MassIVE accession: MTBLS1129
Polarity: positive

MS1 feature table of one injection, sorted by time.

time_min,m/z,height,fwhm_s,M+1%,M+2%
2.77,525.866,7.3e3,2,-,-
2.77,526.067,5.9e3,2,-,-
2.77,650.626,5.7e3,3,40,-
2.77,657.080,5.1e3,2,45,-
2.77,650.879,4.2e3,2,-,-
2.77,218.974,4.1e3,47,-,-
2.78,397.226,1.3e4,2,47,-
2.78,525.671,6.0e3,3,-,-
2.78,544.624,3.8e3,2,89,-
2.78,455.912,3.2e3,3,-,-
2.79,442.927,2.3e4,2,69,-
2.79,663.884,9.7e3,2,73,-
2.79,441.788,4.2e3,2,52,-
2.79,456.239,2.9e3,2,-,-
2.79,245.138,4.4e3,2,-,-
2.80,257.975,4.7e3,26,-,-
2.80,670.327,3.8e3,3,-,-
2.80,422.734,4.6e3,2,57,-
2.80,250.605,4.6e3,3,-,-
2.80,447.598,4.4e3,3,73,-
2.81,462.255,1.5e4,2,19,-
2.81,409.198,5.4e3,2,56,-
2.81,168.023,3.5e3,93,-,-
2.82,255.942,1.3e4,29,-,-
2.82,273.095,4.7e3,3,-,-
2.82,298.040,4.3e3,7,-,-
2.82,578.304,3.5e3,3,108,-
2.83,476.305,2.5e4,2,17,-
2.83,481.261,1.8e4,2,17,-
2.83,459.278,3.7e3,2,-,-
2.84,480.507,5.1e3,2,-,-
2.84,118.122,5.1e3,13,-,-
2.84,480.256,4.3e3,2,85,-
2.84,451.990,3.3e3,2,-,-
2.86,607.264,4.0e3,2,94,-
2.86,434.193,1.4e4,2,-,-
2.86,433.941,1.4e4,2,54,-
2.86,578.252,1.2e4,2,90,-
2.86,847.898,9.1e3,2,89,-
2.86,455.950,6.1e3,2,-,-
2.86,538.530,4.2e3,2,-,-
2.86,538.281,3.6e3,3,57,-
2.86,434.695,3.5e3,2,-,-
2.86,590.907,3.2e3,2,-,-
2.87,455.699,5.6e3,2,70,-
2.87,443.428,3.0e3,3,-,-
2.87,524.603,9.6e3,3,-,-
2.87,469.501,9.6e3,2,60,-
2.87,536.581,4.5e3,2,87,-
2.87,625.664,4.3e3,3,116,-
2.87,474.910,3.9e3,2,103,-
2.87,524.931,3.8e3,2,-,-
2.88,524.266,2.2e4,2,-,-
2.88,516.315,6.6e3,2,-,-
2.88,393.953,6.2e3,2,-,-
2.88,360.187,5.0e3,3,52,-
2.88,402.937,4.6e3,3,-,-
2.88,785.392,4.3e3,2,73,-
2.89,637.869,3.4e3,3,72,-
2.89,502.512,2.8e3,2,-,-
2.90,681.380,4.9e3,2,77,-
2.90,513.600,2.9e3,2,73,-
2.90,462.742,1.2e4,2,49,-
2.90,169.042,3.2e3,3,-,-
2.91,520.332,1.8e4,2,-,-
2.91,525.286,1.1e4,2,25,-
2.91,445.258,7.5e3,3,-,-
2.91,445.005,6.9e3,2,66,-
2.91,321.482,4.0e3,2,46,-
2.91,224.072,4.3e3,2,-,-
2.91,423.258,3.8e3,2,-,-
2.92,272.933,7.6e3,37,-,-
2.92,572.816,3.1e3,3,-,-
2.93,126.989,3.8e3,35,-,-
2.93,583.799,3.3e3,3,-,-
2.93,564.319,2.0e4,2,59,-
2.93,604.313,5.5e3,2,88,-
2.93,389.202,4.1e3,2,60,-
2.94,506.759,6.7e3,2,31,-
2.94,506.507,6.4e3,2,78,-
2.94,389.197,3.5e3,2,71,-
2.95,400.240,1.9e4,2,66,-
2.95,610.845,8.6e3,2,69,-
2.95,514.803,8.4e3,2,57,-
2.95,412.878,8.1e3,3,67,-
2.95,618.817,4.0e3,2,58,-
2.95,441.268,4.0e3,2,-,-
2.95,621.834,3.1e3,2,85,-
2.95,571.332,5.5e3,3,56,-
2.95,448.213,5.4e3,2,98,-
2.96,654.563,3.0e3,2,-,-
2.96,441.509,3.2e3,2,47,-
2.97,606.843,5.8e3,2,-,-
2.97,199.188,4.1e3,155,-,-
2.97,564.358,1.2e4,2,24,-
2.97,569.312,9.4e3,2,-,-
2.97,607.354,3.5e3,3,-,-
2.98,957.026,1.3e4,3,-,-
2.98,837.152,7.8e3,3,53,-
2.98,705.846,3.6e3,2,-,-
2.98,956.737,1.6e4,4,-,-
2.98,956.594,1.5e4,3,12,-
2.98,956.885,1.5e4,3,-,-
2.98,956.454,9.5e3,4,40,-
2.98,837.276,9.2e3,3,-,-
2.98,837.397,8.5e3,3,-,-
2.98,957.170,8.3e3,3,-,-
2.98,956.313,5.3e3,3,-,-
2.98,957.312,5.3e3,3,-,-
2.98,837.023,5.3e3,3,111,-
2.98,276.126,4.2e3,2,-,-
2.99,459.479,1.8e4,2,-,-
2.99,956.746,1.5e4,3,-,-
2.99,612.312,7.8e3,2,-,-
2.99,611.969,6.8e3,2,27,-
2.99,459.983,4.2e3,2,-,-
2.99,612.638,4.1e3,2,-,-
3.00,459.232,1.5e4,2,59,-
3.00,436.753,1.4e4,3,77,-
3.00,183.185,3.9e3,2,-,-
3.01,783.360,5.2e3,3,-,-
3.02,198.940,1.4e4,1,-,-
3.02,318.880,1.2e4,2,-,-
3.02,273.955,6.7e3,60,-,-
3.02,280.097,5.3e3,2,-,-
3.02,216.950,3.2e3,60,-,-
3.02,255.942,1.3e4,10,-,-
3.02,239.966,6.7e3,141,-,-
3.02,556.327,3.9e3,2,57,-
3.02,863.452,2.8e3,2,79,-
3.03,652.029,4.8e3,2,109,-
3.03,522.906,4.6e3,2,82,-
3.03,530.232,3.6e3,2,61,-
3.03,548.202,3.3e3,3,68,-
3.03,535.553,1.6e4,2,72,-
3.03,608.384,7.3e3,2,25,-
3.03,613.340,3.4e3,3,-,-
3.04,179.062,3.8e3,3,-,-
3.05,930.437,6.4e3,3,-,-
3.05,930.151,6.1e3,3,-,-
3.05,930.579,5.8e3,2,-,-
3.05,930.012,4.8e3,3,34,-
3.05,930.719,3.3e3,3,-,-
3.05,930.291,6.0e3,3,-,-
3.05,930.004,4.2e3,3,39,-
3.06,457.007,5.5e3,2,60,-
3.06,457.259,5.3e3,3,-,-
3.06,540.287,3.4e3,3,-,-
3.07,540.041,4.7e3,3,-,-
3.07,539.793,3.4e3,2,-,-
3.08,491.730,6.3e3,2,45,-
3.08,558.276,5.3e3,2,88,-
3.08,502.773,3.3e3,2,65,-
3.08,484.244,2.9e3,2,60,-
3.08,481.234,6.7e3,2,86,-
3.08,817.936,3.6e3,2,103,-
3.09,556.990,9.5e3,2,94,-
3.09,255.945,1.1e4,2,-,-
3.09,652.412,4.2e3,2,-,-
3.09,326.066,3.0e3,2,-,-
3.09,73.531,2.8e3,113,-,-
3.10,443.255,4.1e3,3,-,-
3.10,442.756,8.0e3,2,54,-
3.10,443.007,7.2e3,2,28,-
3.10,459.751,4.6e3,2,-,-
3.10,590.005,3.4e3,2,93,-
3.11,243.206,1.4e4,2,15,-
3.11,497.212,1.3e4,2,77,-
3.11,90.525,3.6e3,149,-,-
3.11,509.858,3.3e3,3,66,-
3.11,745.311,3.1e3,2,81,-
3.12,470.761,1.2e4,2,53,-
3.12,513.812,3.5e3,3,64,-
3.12,756.067,2.9e3,3,-,-
3.13,422.551,4.9e3,2,60,-
3.14,962.718,3.4e3,3,-,-
3.14,876.920,2.9e3,3,-,-
3.14,273.166,1.3e4,4,13,-
3.14,789.232,4.7e3,3,-,-
3.14,962.708,4.0e3,3,-,-
3.14,789.433,3.8e3,2,-,-
3.14,962.566,3.5e3,3,-,-
3.14,962.855,3.4e3,2,-,-
3.14,876.808,3.0e3,4,-,-
3.15,713.683,8.3e3,2,115,-
3.15,657.948,4.5e3,3,-,-
3.15,173.079,3.2e3,3,-,-
3.15,229.139,1.3e4,6,11,-
3.15,260.182,3.4e3,2,-,-
3.16,239.088,2.5e4,3,10,-
3.16,217.107,6.3e3,3,-,-
3.16,919.421,3.2e3,2,-,-
3.16,358.711,4.1e3,2,50,-
3.16,572.833,3.0e3,2,-,-
3.17,919.129,4.2e3,3,-,-
3.17,918.985,3.8e3,2,-,-
3.17,204.105,3.1e3,2,-,-
3.17,919.279,3.2e3,3,-,-
3.18,257.975,3.9e3,57,-,-
3.18,781.733,2.9e3,2,-,-
3.19,477.306,4.2e3,2,55,-
3.19,521.805,8.7e3,2,65,-
3.20,169.044,3.3e3,29,-,-
3.20,272.933,7.8e3,59,-,-
3.21,188.068,3.5e3,4,-,-
3.21,430.242,2.2e4,2,21,-
3.21,503.536,6.0e3,2,61,-
3.22,503.785,6.7e3,2,-,-
3.22,671.382,3.1e3,3,-,-
3.22,619.340,3.7e3,2,-,-
3.23,672.434,5.9e3,2,33,-
3.23,218.974,3.5e3,49,-,-
3.24,431.709,9.0e3,2,52,-
3.24,147.035,3.3e3,64,-,-
3.24,373.892,2.9e3,2,-,-
3.25,956.998,3.1e3,2,-,-
3.25,174.126,3.9e3,3,-,-
3.25,957.153,3.0e3,3,-,-
3.26,622.348,8.5e3,2,61,-
3.26,232.169,4.5e3,2,-,-
3.26,633.337,4.2e3,3,47,-
3.26,641.325,3.4e3,2,66,-
3.26,259.199,1.7e4,2,-,-
3.26,203.062,8.6e3,4,-,-
3.26,427.884,3.9e3,2,71,-
3.28,553.528,6.8e3,3,93,-
3.28,983.868,4.4e3,3,-,-
3.28,984.006,3.6e3,3,-,-
3.28,983.433,3.3e3,3,-,-
3.28,553.780,8.5e3,3,-,-
3.28,983.720,4.9e3,3,-,-
3.28,983.575,4.3e3,2,-,-
3.28,626.944,3.8e3,3,-,-
3.28,737.702,3.3e3,3,117,-
3.28,984.150,2.9e3,3,-,-
3.29,793.434,4.9e3,2,98,-
3.29,631.337,3.0e3,1,-,-
3.30,299.108,1.6e4,2,12,-
3.31,235.150,1.3e4,2,-,-
3.31,940.569,3.6e3,2,-,-
3.32,285.131,1.7e4,2,-,-
3.32,248.165,1.5e4,2,-,-
3.32,906.099,9.3e3,3,-,-
3.32,906.282,4.7e3,5,-,-
3.32,666.856,3.5e3,2,82,-
3.32,905.917,9.1e3,3,-,-
3.32,996.606,6.4e3,3,-,-
3.33,939.851,2.2e4,4,-,-
3.33,705.475,2.2e4,2,-,-
3.33,766.701,1.6e4,3,-,-
3.33,766.857,1.4e4,4,-,-
3.33,247.083,1.2e4,2,-,-
3.33,940.290,1.1e4,5,-,-
3.33,952.635,1.0e4,4,-,-
3.33,952.523,9.2e3,4,-,-
3.33,952.410,7.4e3,2,104,-
3.33,952.856,7.1e3,4,-,-
3.33,996.408,6.2e3,5,-,-
3.33,772.784,5.6e3,3,-,-
3.33,944.066,4.6e3,4,-,-
3.33,714.062,4.4e3,4,-,-
3.33,713.946,3.7e3,4,-,-
3.33,952.965,3.6e3,5,-,-
3.33,987.474,2.8e3,2,82,-
3.33,846.270,2.5e4,4,-,-
3.33,939.963,2.2e4,3,-,-
3.33,651.058,2.2e4,3,-,-
3.33,846.368,1.9e4,3,-,-
3.33,939.735,1.7e4,4,109,-
3.33,940.184,1.6e4,3,-,-
3.33,779.520,1.5e4,3,-,-
3.33,857.472,1.4e4,4,-,-
3.33,996.508,6.4e3,5,-,-
3.33,846.566,5.6e3,4,-,-
3.33,849.959,5.5e3,3,-,-
3.33,772.876,5.3e3,3,-,-
3.33,996.708,5.2e3,3,-,-
3.33,944.180,5.0e3,3,-,-
3.33,857.873,4.7e3,2,-,-
3.33,943.954,4.0e3,3,-,-
3.33,850.064,3.9e3,3,-,-
3.33,708.388,3.6e3,2,-,-
3.33,713.840,3.4e3,2,-,-
3.33,604.698,3.3e3,2,-,-
3.33,942.293,3.2e3,3,-,-
3.34,651.132,1.9e4,4,-,-
3.34,779.701,1.3e4,4,-,-
3.34,651.288,9.2e3,4,-,-
3.34,767.005,7.4e3,5,-,-
3.34,659.828,7.1e3,4,-,-
3.34,705.640,7.1e3,2,-,-
3.34,772.693,6.9e3,3,-,-
3.34,604.551,3.5e3,2,-,-
3.34,771.427,3.4e3,2,-,-
3.34,769.612,1.4e4,4,-,-
3.34,830.759,7.3e3,2,-,-
3.34,771.158,5.5e3,3,-,-
3.34,660.061,3.5e3,5,-,-
3.35,944.291,4.6e3,3,-,-
3.35,940.515,3.5e3,2,-,-
3.35,240.146,1.5e4,3,17,-
3.35,604.627,3.3e3,2,-,-
3.35,516.542,3.3e3,2,-,-
3.35,819.160,3.1e3,3,-,-
3.36,240.150,1.4e4,2,18,-
3.36,536.278,7.2e3,2,64,-
3.36,738.136,3.8e3,2,-,-
3.36,759.565,3.6e3,3,-,-
3.36,516.296,3.1e3,2,-,-
3.36,738.390,3.0e3,2,-,-
3.36,849.761,5.3e3,2,-,-
3.36,703.269,3.1e3,1,111,-
3.37,830.673,5.1e3,4,-,-
3.37,940.527,3.0e3,2,-,-
3.37,594.545,5.9e3,3,-,-
3.37,594.295,4.2e3,3,99,-
3.38,952.076,3.5e3,2,-,-
3.39,566.562,4.2e3,2,-,-
3.39,566.312,3.7e3,2,80,-
3.39,755.418,2.8e3,2,-,-
3.39,933.183,1.1e4,3,-,-
3.39,830.355,5.0e3,3,-,-
3.39,991.634,4.7e3,3,-,-
3.39,779.519,3.6e3,1,-,-
3.39,779.703,3.0e3,1,-,-
3.40,933.059,1.2e4,3,-,-
3.40,933.299,5.1e3,4,-,-
3.40,881.450,5.0e3,4,-,-
3.41,991.376,1.4e4,3,-,-
3.41,933.004,1.3e4,3,-,-
3.41,933.120,1.2e4,3,-,-
3.41,991.502,1.1e4,3,-,-
3.41,881.223,7.8e3,3,-,-
3.41,881.116,6.8e3,3,-,-
3.41,755.060,4.3e3,2,-,-
3.41,881.002,3.8e3,3,-,-
3.41,655.339,3.3e3,2,-,-
3.41,933.239,8.7e3,3,-,-
3.41,881.393,6.1e3,3,-,-
3.42,833.059,3.2e3,2,-,-
3.42,933.415,3.0e3,4,-,-
3.42,388.192,7.2e3,2,45,-
3.42,763.725,3.2e3,3,-,-
3.42,654.142,3.0e3,2,-,-
3.42,799.406,2.9e3,4,-,-
3.43,203.063,1.0e4,3,-,-
3.43,805.587,4.1e3,2,-,-
3.43,126.989,3.6e3,9,-,-
3.44,842.601,8.8e3,2,-,-
3.44,842.797,6.7e3,2,-,-
3.44,842.396,6.5e3,2,-,-
3.44,873.942,4.4e3,2,97,-
3.44,843.002,4.1e3,2,-,-
3.44,842.203,3.0e3,2,-,-
3.45,640.993,3.8e3,2,-,-
3.46,545.645,3.8e3,2,-,-
3.47,907.739,3.5e3,4,-,-
3.47,835.153,2.6e4,3,-,-
3.47,904.584,1.8e4,2,-,-
3.47,678.819,7.7e3,3,-,-
3.47,648.541,3.6e3,2,-,-
3.47,648.743,3.4e3,3,-,-
3.48,775.715,1.6e4,3,-,-
3.48,835.303,1.5e4,3,-,-
3.48,724.072,1.4e4,3,-,-
3.48,904.745,1.2e4,2,-,-
3.48,775.858,7.2e3,3,-,-
3.48,304.245,6.4e3,2,-,-
3.48,724.205,5.4e3,2,-,-
3.48,838.002,4.6e3,4,-,-
3.48,723.936,2.4e4,3,-,-
3.48,229.139,7.1e3,3,-,-
3.48,986.817,5.2e3,3,-,-
3.48,835.460,5.1e3,3,-,-
3.48,836.610,2.9e3,3,-,-
3.49,262.073,3.9e3,3,-,-
3.49,359.104,3.6e3,2,-,-
3.49,284.057,3.9e3,3,-,-
3.49,907.580,3.1e3,4,-,-
3.50,807.606,3.6e3,1,-,-
3.50,331.208,7.6e3,4,-,-
3.52,101.949,6.9e3,6,-,-
3.53,763.943,3.3e3,2,-,-
3.53,733.791,3.0e3,2,-,-
3.53,623.123,4.7e3,2,-,-
3.53,763.429,4.5e3,2,-,-
3.53,759.575,3.2e3,4,-,-
3.53,623.318,3.2e3,2,-,-
3.54,193.130,5.8e3,2,-,-
3.54,622.921,4.6e3,2,-,-
3.54,882.889,4.2e3,1,91,-
3.54,601.581,3.6e3,1,85,-
3.54,622.726,3.4e3,2,-,-
3.55,544.027,7.0e3,2,33,-
3.55,543.776,5.7e3,2,81,-
3.55,679.360,3.1e3,2,-,-
3.55,719.380,3.7e3,2,-,-
3.56,725.031,6.4e3,2,-,-
3.56,678.568,4.3e3,3,-,-
3.56,976.721,3.9e3,2,-,-
